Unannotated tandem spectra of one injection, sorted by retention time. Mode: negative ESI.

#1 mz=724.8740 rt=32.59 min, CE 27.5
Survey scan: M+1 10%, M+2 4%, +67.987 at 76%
+++ over 33%: 91.9769, 248.9617 | ++ 8 to 33%: 112.9873, 149.9278, 207.0726, 469.7857

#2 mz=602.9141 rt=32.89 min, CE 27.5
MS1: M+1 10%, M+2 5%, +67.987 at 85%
+++ over 33%: 91.9769, 112.9873 | ++ 8 to 33%: 58.9360, 119.1151, 197.9921, 383.1376

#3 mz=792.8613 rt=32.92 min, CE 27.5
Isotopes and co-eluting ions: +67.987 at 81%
+++ over 33%: 91.9746, 112.9867 | ++ 8 to 33%: 67.0824, 149.8531, 248.9617, 670.5774

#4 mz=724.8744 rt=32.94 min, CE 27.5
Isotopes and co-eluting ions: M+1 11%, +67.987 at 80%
+++ over 33%: 88.0451, 91.9781, 112.9873, 143.1093, 248.9593, 355.8383, 410.0394, 611.1014, 613.2527, 708.7514 | ++ 8 to 33%: 144.9092

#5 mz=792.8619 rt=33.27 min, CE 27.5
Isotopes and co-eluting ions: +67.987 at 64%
+++ over 33%: 91.9772, 112.9872, 248.9613, 426.0990 | ++ 8 to 33%: 150.9497, 161.0168, 276.9536, 420.4089

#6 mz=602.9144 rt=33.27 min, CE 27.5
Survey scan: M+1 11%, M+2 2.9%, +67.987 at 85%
+++ over 33%: 50.0433, 91.9766, 108.9917, 112.9871, 127.0028, 133.1031, 247.2743, 321.9363, 487.7863, 515.1924

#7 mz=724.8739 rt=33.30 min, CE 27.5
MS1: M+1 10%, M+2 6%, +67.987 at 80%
+++ over 33%: 91.9766, 112.9872, 248.9610 | ++ 8 to 33%: 73.0309, 81.0690, 177.1138, 201.1634, 319.9934, 349.6723, 441.5371, 645.8851

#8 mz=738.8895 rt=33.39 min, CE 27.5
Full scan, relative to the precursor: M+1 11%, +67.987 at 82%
+++ over 33%: 91.9732, 112.9871, 298.8574, 389.0884, 496.8014, 624.0065 | ++ 8 to 33%: 70.9371

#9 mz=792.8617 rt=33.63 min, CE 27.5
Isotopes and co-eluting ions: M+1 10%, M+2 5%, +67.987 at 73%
+++ over 33%: 91.9738, 91.9787, 112.9868, 180.9751, 216.0875, 235.7763, 248.9609, 752.0077 | ++ 8 to 33%: 92.1096

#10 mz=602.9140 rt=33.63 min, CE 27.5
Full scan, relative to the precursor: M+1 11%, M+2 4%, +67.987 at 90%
+++ over 33%: 91.9728, 91.9783, 112.9873, 313.0496

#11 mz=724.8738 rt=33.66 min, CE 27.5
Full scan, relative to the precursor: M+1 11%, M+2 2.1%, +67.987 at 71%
+++ over 33%: 91.9758, 112.9872 | ++ 8 to 33%: 58.9729, 82.9567, 160.0003, 317.7004, 382.2742, 486.9009, 612.9694

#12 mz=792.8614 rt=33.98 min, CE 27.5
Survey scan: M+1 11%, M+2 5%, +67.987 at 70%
+++ over 33%: 91.9730, 112.9872, 125.1143, 130.0174, 180.9740, 248.9609, 400.1078 | ++ 8 to 33%: 97.0915

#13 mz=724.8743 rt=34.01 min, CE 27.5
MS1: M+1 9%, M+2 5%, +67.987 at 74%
+++ over 33%: 91.9734, 112.9874, 156.8665, 180.9754, 248.9604, 259.8309, 397.1302, 417.3898 | ++ 8 to 33%: 88.9034, 113.9694, 205.8700, 231.2243, 247.1519, 408.1087

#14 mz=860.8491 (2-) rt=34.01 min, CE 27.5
+++ over 33%: 248.9610, 316.9476 | ++ 8 to 33%: 159.3688, 180.9733, 202.7513, 218.2818, 234.8482, 277.2367, 324.4228, 379.5372, 384.9353, 406.9780, 444.0860, 602.8868, 659.2794, 874.9521, 1219.6007, 1590.8107

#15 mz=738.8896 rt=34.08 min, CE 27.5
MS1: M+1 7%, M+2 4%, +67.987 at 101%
+++ over 33%: 91.9719, 91.9773, 383.7594, 536.8587 | ++ 8 to 33%: 68.9519, 87.9621

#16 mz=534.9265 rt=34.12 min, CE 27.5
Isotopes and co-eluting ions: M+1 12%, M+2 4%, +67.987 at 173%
+++ over 33%: 91.9764, 112.9877, 159.0679, 378.0105, 391.2095, 410.1573, 507.0617, 518.0571

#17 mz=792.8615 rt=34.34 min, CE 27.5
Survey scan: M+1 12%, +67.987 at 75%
+++ over 33%: 74.9170, 91.9733, 91.9786, 112.9871, 123.8326, 135.0972, 244.1353, 248.9604, 316.6702

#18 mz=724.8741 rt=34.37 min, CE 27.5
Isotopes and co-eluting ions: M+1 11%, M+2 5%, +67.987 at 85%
+++ over 33%: 91.9730, 91.9782, 112.9874, 118.9601, 127.0247, 248.9601, 336.8899, 361.2504, 521.6642, 708.2638

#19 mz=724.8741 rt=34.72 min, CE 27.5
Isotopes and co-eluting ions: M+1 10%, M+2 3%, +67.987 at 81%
+++ over 33%: 91.9750, 104.8705, 112.9873, 272.9245 | ++ 8 to 33%: 58.9158, 92.9701

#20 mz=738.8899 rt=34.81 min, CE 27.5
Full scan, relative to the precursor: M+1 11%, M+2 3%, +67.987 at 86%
+++ over 33%: 91.9756, 112.9872 | ++ 8 to 33%: 59.9920, 68.1842, 83.6164, 158.5645, 182.7277

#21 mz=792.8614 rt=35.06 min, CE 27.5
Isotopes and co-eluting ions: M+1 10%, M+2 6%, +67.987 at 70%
+++ over 33%: 91.9738, 91.9791, 112.9873, 180.9742, 248.9613, 320.8683 | ++ 8 to 33%: 204.0266, 369.3319

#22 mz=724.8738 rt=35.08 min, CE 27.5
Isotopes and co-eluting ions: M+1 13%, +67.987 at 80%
+++ over 33%: 51.0379, 91.9760, 112.9874, 148.8624, 169.1822, 248.9621, 433.4683

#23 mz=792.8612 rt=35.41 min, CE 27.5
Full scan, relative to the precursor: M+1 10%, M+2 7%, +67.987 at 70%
+++ over 33%: 91.9729, 91.9785, 112.9871, 135.8476, 248.9601, 276.0607, 654.3864, 667.3740, 755.8035

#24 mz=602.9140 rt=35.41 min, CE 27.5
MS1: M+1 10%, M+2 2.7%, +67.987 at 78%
+++ over 33%: 85.0925, 91.9750, 99.1242, 112.9876, 122.1423, 161.1932, 567.2717, 591.8233

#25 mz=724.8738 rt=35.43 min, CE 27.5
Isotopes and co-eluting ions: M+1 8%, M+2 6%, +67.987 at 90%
+++ over 33%: 91.9742, 112.9876, 141.9540, 248.9615, 317.3711, 604.6152, 633.9164, 663.5374

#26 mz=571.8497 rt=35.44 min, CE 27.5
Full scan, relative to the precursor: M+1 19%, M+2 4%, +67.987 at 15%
+++ over 33%: 91.9735, 410.1850 | ++ 8 to 33%: 60.0064, 70.8940

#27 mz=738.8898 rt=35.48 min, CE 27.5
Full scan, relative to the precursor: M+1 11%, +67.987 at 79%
+++ over 33%: 91.9768 | ++ 8 to 33%: 91.9716, 112.9872, 248.9642, 359.0953, 624.7043

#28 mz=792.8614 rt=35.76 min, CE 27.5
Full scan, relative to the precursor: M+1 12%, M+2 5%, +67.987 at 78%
+++ over 33%: 91.9738, 112.9870, 248.9600, 508.6931, 566.6957, 571.2356 | ++ 8 to 33%: 55.0841, 61.9480, 138.9114, 587.7119

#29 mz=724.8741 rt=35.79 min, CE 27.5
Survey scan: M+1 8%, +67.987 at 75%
+++ over 33%: 91.9756, 248.9614 | ++ 8 to 33%: 61.0569, 79.8792, 110.1154, 449.3318

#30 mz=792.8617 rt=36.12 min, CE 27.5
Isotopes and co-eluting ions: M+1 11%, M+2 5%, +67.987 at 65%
+++ over 33%: 91.9734, 91.9795, 112.9872, 248.9605, 272.8452, 521.2405, 570.1371, 615.5908 | ++ 8 to 33%: 113.0725, 753.9696

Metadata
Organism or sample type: Mus musculus
Mass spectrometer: Thermo Q Exactive Orbitrap
Medium: control diet
Treatment: vehicle
Material: blood plasma
This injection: sample source: Plasma; diet: ctrl; chromatography: Reversed phase; Thermo Acclaim C30 (150 x 2.1mm,3um)
Study: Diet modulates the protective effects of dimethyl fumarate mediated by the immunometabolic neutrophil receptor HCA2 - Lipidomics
